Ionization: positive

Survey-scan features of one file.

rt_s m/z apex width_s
12 145.644 1.4e6 14
15 145.645 1.0e6 16
18 218.024 3.3e6 24
21 201.008 2.8e6 41
24 238.050 1.6e6 22
24 145.644 1.5e6 28
24 221.043 1.3e6 13
27 202.077 8.6e5 16
30 202.016 1.0e6 38
34 220.039 1.9e7 19
34 447.347 1.5e6 28
37 218.044 1.2e6 25
37 202.078 1.0e6 25
37 298.017 9.4e5 22
40 201.008 2.0e6 22
40 236.034 9.3e5 22
49 221.043 1.6e6 22
49 145.644 1.3e6 19
52 218.024 7.2e6 9
56 187.082 3.5e7 9
56 185.066 9.7e6 9
56 189.097 9.3e6 9
56 187.080 4.5e6 9
56 185.065 4.0e6 9
56 189.096 3.0e6 16
56 185.064 1.9e6 16
56 189.078 1.8e6 16
56 145.034 1.2e6 9
56 145.643 1.2e6 31
59 189.095 2.7e6 13
59 188.067 2.0e6 9
59 188.082 1.6e6 13
59 188.067 1.3e6 9
59 179.061 8.3e5 9
62 181.139 2.3e7 9
62 180.136 3.4e6 13
62 145.641 1.0e6 25
62 162.097 9.9e5 13
62 145.642 8.5e5 13
65 187.082 2.7e6 19
68 220.039 1.2e7 13
71 218.024 4.5e6 16
71 201.008 1.1e6 13
81 152.093 1.2e7 13
81 169.080 5.5e6 16
81 151.069 3.7e6 16
81 306.113 3.0e6 9
81 152.092 2.6e6 16
81 145.639 1.5e6 22
84 709.320 5.1e6 9
84 541.247 4.6e6 9
84 151.070 4.3e6 19
84 229.138 4.0e6 13
84 708.317 3.7e6 13
84 381.622 3.6e6 9
84 299.087 2.4e6 13
84 270.118 1.9e6 9
84 169.079 1.9e6 22
84 381.120 1.5e6 9
84 151.069 1.3e6 19
84 133.059 1.3e6 19
84 707.314 1.2e6 16
84 300.085 1.1e6 13
84 298.585 9.8e5 19
84 133.059 8.8e5 19
84 228.134 8.3e5 13
87 337.153 5.1e7 19
87 523.237 8.0e6 9
87 301.132 7.4e6 16
87 538.230 4.7e6 16
87 283.122 4.0e6 16
87 335.146 3.3e6 19
87 300.129 2.6e6 16
87 168.578 2.0e6 19
87 168.577 1.5e6 19
87 112.386 1.2e6 19
87 355.157 1.2e6 16
87 282.118 1.1e6 13
87 339.158 1.0e6 31
90 184.073 2.4e7 22
90 505.226 6.2e6 16
90 223.101 5.4e6 19
90 183.070 4.9e6 19
90 522.233 4.6e6 19
90 520.219 4.0e6 13
90 504.223 3.3e6 16
90 537.226 2.6e6 16
90 265.111 2.2e6 13
90 691.310 2.2e6 13
90 519.216 1.9e6 9
90 690.306 1.7e6 13
90 183.070 1.5e6 22
90 521.230 1.3e6 16
90 282.118 1.2e6 16
90 264.108 8.6e5 25
90 876.390 8.6e5 13
90 183.068 8.5e5 19
90 374.118 8.4e5 9
93 523.237 7.9e6 22
93 706.303 2.9e6 19
93 705.300 2.3e6 19
93 441.179 1.4e6 13
96 289.082 4.7e6 13
96 365.132 4.0e6 19
96 549.695 3.0e6 13
96 288.580 3.0e6 13
96 382.123 2.9e6 13
96 743.218 2.8e6 28
96 633.731 2.7e6 16
96 744.221 2.6e6 19
96 874.376 2.0e6 16
96 576.147 1.9e6 13
96 273.107 1.7e6 16
96 873.373 1.7e6 16
96 549.193 1.6e6 13
96 145.636 1.5e6 50
96 456.155 1.5e6 28
96 551.196 1.4e6 13
96 291.079 1.4e6 13
96 281.095 1.3e6 16
96 894.344 1.2e6 13
96 541.709 1.1e6 13
96 229.137 1.0e6 19
96 280.594 9.2e5 13
96 467.160 9.1e5 13
96 450.185 8.9e5 13
96 536.223 8.7e5 19
96 365.647 8.2e5 16
100 373.118 1.9e7 13
100 372.616 1.3e7 13
100 372.115 5.3e6 13
100 357.143 5.1e6 16
100 290.082 3.8e6 16
100 288.580 3.7e6 9
100 365.132 3.6e6 16
100 356.641 3.3e6 19
100 364.630 2.9e6 13
100 717.768 2.6e6 9
100 576.148 2.0e6 31
100 633.230 1.8e6 13
100 717.266 1.6e6 13
100 356.140 1.5e6 13
100 533.720 1.5e6 13
100 540.688 1.5e6 22
100 372.120 1.5e6 16
100 550.695 1.3e6 9
100 575.145 1.2e6 19
100 347.055 1.2e6 16
100 364.129 1.1e6 19
100 801.303 1.1e6 19
100 371.619 1.0e6 16
100 419.316 9.7e5 28
100 719.269 9.3e5 13
100 718.265 9.2e5 13
100 290.578 8.7e5 16
100 625.745 8.7e5 13
100 701.793 8.2e5 13
103 184.073 5.8e6 22
103 440.678 3.4e6 16
103 373.617 2.8e6 16
103 283.122 1.5e6 13
103 742.215 9.9e5 19
103 442.177 8.6e5 25
106 352.146 1.7e7 13
106 457.155 1.2e7 22
106 456.653 1.1e7 13
106 191.111 7.0e6 13
106 540.689 6.7e6 22
106 223.101 6.2e6 13
106 138.122 6.2e6 13
106 441.180 5.1e6 19
106 351.143 4.8e6 13
106 505.226 3.9e6 13
106 442.188 3.6e6 16
106 138.122 3.2e6 13
106 278.138 2.9e6 13
106 440.176 2.4e6 22
106 138.121 2.1e6 13
106 912.294 1.9e6 19
106 191.111 1.7e6 13
106 624.726 1.7e6 19
106 911.291 1.6e6 19
106 455.650 1.6e6 22
106 459.153 1.5e6 19
106 191.110 1.3e6 9
106 273.112 1.3e6 22
106 885.339 1.2e6 19
106 335.146 1.2e6 13
106 186.089 1.2e6 19
106 547.195 1.1e6 22
106 241.112 1.0e6 13
106 145.635 9.9e5 28
106 624.223 9.3e5 16
106 359.184 9.0e5 9
106 174.084 8.5e5 16
106 350.140 8.5e5 9
109 458.155 5.6e6 16
109 333.132 5.4e6 13
109 456.151 5.4e6 22
109 440.678 4.4e6 16
109 449.168 4.1e6 16
109 744.221 3.6e6 22
109 448.667 3.5e6 16
109 524.715 3.0e6 13
109 441.185 2.9e6 19
109 532.703 2.2e6 19
109 524.212 1.2e6 13
109 558.138 1.2e6 19
109 458.149 1.1e6 19
109 455.655 1.0e6 13
109 354.180 1.0e6 16
109 223.101 8.5e5 38
112 334.136 1.4e7 16
112 329.989 9.3e6 9
112 540.188 4.9e6 13
112 237.959 3.3e6 16
112 541.690 2.9e6 19
112 254.107 2.8e6 9
112 459.152 2.0e6 25
112 332.997 2.0e6 13
112 448.165 1.9e6 22
112 539.686 1.5e6 25
112 289.081 1.2e6 31
112 283.992 1.1e6 13
112 332.129 1.1e6 25
112 161.024 9.4e5 9
112 532.202 9.3e5 25
112 299.047 8.2e5 13
112 161.024 8.2e5 9
115 456.653 9.2e6 16
115 288.184 8.4e6 13
115 287.181 3.2e6 13
115 305.192 2.3e6 13
115 145.634 1.2e6 41
118 237.959 3.9e6 13
118 336.150 1.7e6 16
118 233.988 9.9e5 16
121 201.008 8.8e5 22
125 225.108 4.3e7 13
125 316.125 3.1e6 13
125 145.629 1.2e6 19
128 318.132 7.7e7 19
128 317.129 2.6e7 16
128 224.105 1.8e7 9
128 317.124 3.9e6 9
128 225.106 2.1e6 13
128 182.076 1.5e6 13
128 145.630 1.2e6 16
128 417.050 8.7e5 9
131 225.109 5.0e7 9
131 220.039 5.7e6 9
131 159.068 2.6e6 9
131 279.028 1.9e6 9
131 145.629 1.3e6 16
131 285.129 1.2e6 16
131 158.565 1.2e6 13
131 135.066 1.1e6 16
134 274.115 7.2e6 13
134 135.067 1.6e6 13
134 159.066 1.6e6 13
134 106.046 1.0e6 13
134 145.627 9.2e5 9
137 393.156 1.6e6 13
137 419.316 1.2e6 31
137 334.136 1.1e6 19
140 220.039 1.0e7 16
140 238.050 1.0e6 22
143 486.206 2.7e7 13
143 225.109 5.4e6 13
143 224.054 1.3e6 13
147 485.202 1.5e7 13
147 484.199 3.7e6 13
147 320.148 2.8e6 13
147 539.117 1.6e6 13
147 393.182 1.3e6 13
147 468.195 1.1e6 13
147 243.107 1.0e6 13
147 243.103 9.9e5 13
147 270.062 8.7e5 13
147 270.064 8.3e5 13
150 220.039 7.5e6 19
150 297.971 3.6e6 19
150 145.624 1.1e6 19
150 538.114 8.6e5 16
153 450.013 1.5e6 13
153 447.347 1.4e6 38
153 221.036 8.4e5 13
162 175.116 5.9e7 9
162 174.113 9.5e6 13
162 175.115 7.9e6 13
162 128.108 5.3e6 13
162 128.107 3.3e6 13
162 128.107 1.4e6 16
162 127.104 9.4e5 13
165 175.116 3.9e7 16
165 174.112 7.1e6 13
165 174.111 2.6e6 13
165 173.110 1.5e6 9
169 141.959 1.4e6 41
169 145.621 1.3e6 16
169 184.986 1.1e6 38
172 145.620 1.1e6 16
175 218.024 4.3e6 16
175 419.316 2.2e6 38
175 201.008 1.5e6 69
178 447.347 1.4e6 50
178 255.970 9.0e5 53
181 201.008 1.6e6 16
181 145.618 1.4e6 16
187 145.617 1.2e6 16
187 218.044 8.9e5 22
187 202.016 8.6e5 38
194 343.189 1.7e6 13
194 145.617 1.3e6 35
194 184.985 8.6e5 9
197 220.039 1.5e7 41
197 325.178 2.1e6 16
197 265.060 1.3e6 31
197 218.023 1.3e6 38
197 187.082 1.1e6 47
197 342.186 9.4e5 19
200 325.179 1.8e6 19
200 145.614 1.3e6 13
200 184.986 9.4e5 13
203 294.058 9.9e5 13
209 145.610 1.2e6 41
213 201.008 1.8e6 28
213 145.613 1.4e6 13
213 238.050 1.3e6 41
213 158.974 9.5e5 69
216 289.134 7.9e6 13
216 255.970 1.0e6 19
219 202.016 9.7e5 22
222 238.050 1.4e6 9
225 141.958 1.0e6 113
228 218.024 9.3e6 63
228 419.316 2.8e6 25
228 177.034 1.8e6 138
228 187.082 1.7e6 41
228 141.959 1.4e6 38
228 145.611 1.2e6 31
228 236.034 1.1e6 22
228 189.097 9.7e5 63
228 110.020 9.6e5 47
228 174.034 9.4e5 25
231 447.347 1.7e6 25
231 184.986 1.5e6 28
235 218.023 1.7e6 28
235 145.607 1.4e6 25
235 177.034 9.5e5 44
244 145.606 1.1e6 9
250 218.024 6.2e6 38
250 298.017 9.4e5 44
253 201.008 1.9e6 38
253 419.316 1.8e6 28
257 255.970 1.4e6 25
257 184.986 1.4e6 31
257 218.044 1.2e6 60
260 218.024 5.4e6 22
260 145.604 1.4e6 19
263 255.969 1.4e6 13
263 221.042 1.0e6 16
269 145.603 1.2e6 28
272 190.072 3.8e6 16
272 447.347 1.2e6 19
272 145.604 1.1e6 38
272 190.071 9.7e5 22
275 220.039 1.5e7 16
279 145.601 1.1e6 22
285 158.974 1.1e6 50
288 255.970 1.6e6 19
288 201.008 1.5e6 38
288 220.037 1.4e6 47
288 177.034 1.3e6 122
291 220.039 1.8e7 44
291 145.599 1.4e6 22
291 236.034 8.7e5 44
294 218.024 5.5e6 16
301 145.598 1.3e6 9
301 202.078 1.1e6 47
307 218.024 7.2e6 28
307 419.316 1.9e6 53
307 110.020 1.0e6 346
310 187.082 1.3e6 75
310 145.596 1.2e6 13
310 202.016 1.1e6 13
313 189.097 8.2e5 16
316 145.595 1.1e6 53
319 238.050 1.4e6 25
319 202.016 1.0e6 60
322 255.970 1.6e6 16
322 184.986 1.5e6 69
326 187.082 1.4e6 13
326 447.347 1.4e6 25
332 201.008 1.4e6 13
332 145.592 8.2e5 13
335 238.050 1.6e6 41
335 145.594 1.3e6 44
338 220.039 1.8e7 47
338 218.024 7.4e6 75
